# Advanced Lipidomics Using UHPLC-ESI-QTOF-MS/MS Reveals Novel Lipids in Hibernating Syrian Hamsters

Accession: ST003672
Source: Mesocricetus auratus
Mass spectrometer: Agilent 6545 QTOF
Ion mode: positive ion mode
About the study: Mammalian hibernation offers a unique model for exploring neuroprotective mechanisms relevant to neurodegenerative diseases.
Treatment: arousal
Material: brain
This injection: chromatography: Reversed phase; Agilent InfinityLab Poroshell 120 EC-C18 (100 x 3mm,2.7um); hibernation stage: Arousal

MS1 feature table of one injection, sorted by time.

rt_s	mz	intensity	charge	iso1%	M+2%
741	823.713	2.7e3	-	-	-
741	636.631	2.7e3	-	-	-
741	726.708	2.7e3	-	-	-
741	1014.811	2.4e3	1	87	-
741	671.625	1.4e3	-	-	-
741	724.686	1.3e3	-	-	-
741	690.634	1.2e3	-	-	-
741	666.640	8.8e2	-	-	-
742	1040.833	5.0e3	1	71	-
742	1008.797	3.8e3	1	77	-
742	896.711	1.2e3	1	79	-
742	613.585	1.1e3	-	-	-
742	458.326	8.6e2	-	-	-
742	916.598	8.0e2	-	-	-
742	698.661	7.9e2	-	-	-
743	937.739	5.7e3	1	61	27
743	808.619	5.3e3	1	53	-
743	619.527	4.9e3	1	45	-
743	425.399	4.6e3	-	-	-
743	614.572	4.5e3	1	59	-
743	830.600	3.2e3	-	-	-
743	834.633	3.0e3	-	-	-
743	879.710	2.6e3	-	-	-
743	635.501	1.8e3	-	-	-
743	814.672	1.7e3	-	-	-
743	856.615	1.6e3	-	-	-
743	657.596	1.4e3	-	-	-
743	840.712	1.3e3	-	-	-
743	597.549	1.3e3	-	-	-
743	856.722	1.2e3	-	-	-
743	583.574	9.7e2	-	-	-
743	659.512	8.5e2	-	-	-
744	817.714	5.3e3	1	54	22
744	1100.869	2.0e3	-	-	-
744	971.747	2.0e3	1	62	-
744	994.328	1.9e3	1	70	70
744	1035.355	1.7e3	1	91	73
744	842.698	1.1e3	-	-	-
744	723.663	7.3e2	-	-	-
745	655.564	2.9e3	-	-	-
745	671.538	2.5e3	-	-	-
745	854.759	8.9e2	-	-	-
745	575.499	8.2e2	-	-	-
745	367.325	8.1e2	-	-	-
745	958.740	8.1e2	-	-	-
745	611.588	8.0e2	-	-	-
746	138.128	6.5e3	-	-	-
746	825.719	1.6e3	-	-	-
746	884.710	1.4e3	-	-	-
746	165.965	1.3e3	-	-	-
746	389.397	1.1e3	-	-	-
746	430.292	9.3e2	-	-	-
746	272.259	8.0e2	-	-	-
746	860.639	7.6e2	-	-	-
747	689.548	6.0e3	1	45	-
747	647.558	4.5e3	1	38	-
747	663.532	2.8e3	-	-	-
747	699.591	2.7e3	1	43	-
747	1074.855	2.7e3	1	68	-
747	694.637	2.3e3	1	59	-
747	633.581	2.0e3	1	41	-
747	1048.840	1.9e3	1	70	-
747	763.638	1.6e3	1	49	-
747	715.565	1.5e3	-	-	-
747	643.598	1.1e3	-	-	-
747	621.629	1.0e3	-	-	-
747	711.627	1.0e3	-	-	-
747	642.597	9.6e2	-	-	-
747	716.555	8.9e2	-	-	-
747	796.703	8.8e2	-	-	-
748	1116.866	5.5e3	1	66	34
748	1129.315	4.5e3	1	97	62
748	858.695	3.9e3	1	47	-
748	1128.315	3.7e3	-	-	-
748	1058.815	3.7e3	1	76	-
748	837.729	2.9e3	-	-	-
748	1016.802	1.9e3	1	73	-
748	957.735	1.5e3	-	-	-
748	998.825	1.4e3	-	-	-
748	709.642	1.3e3	-	-	-
748	854.720	1.2e3	-	-	-
748	635.600	9.2e2	-	-	-
748	660.609	8.5e2	-	-	-
748	750.407	8.1e2	-	-	-
749	992.804	5.5e3	1	58	-
749	1024.841	4.4e3	1	63	-
749	734.714	2.8e3	-	-	-
749	666.687	2.7e3	-	-	-
749	966.789	2.1e3	-	-	-
749	1014.787	1.7e3	-	-	-
749	128.126	1.3e3	-	-	-
749	829.693	1.2e3	-	-	-
749	746.563	1.2e3	-	-	-
749	940.773	1.2e3	-	-	-
749	659.597	1.1e3	-	-	-
749	788.616	1.0e3	-	-	-
749	916.748	9.7e2	-	-	-
749	881.757	9.2e2	-	-	-
749	735.662	8.6e2	-	-	-
749	869.751	8.1e2	-	-	-
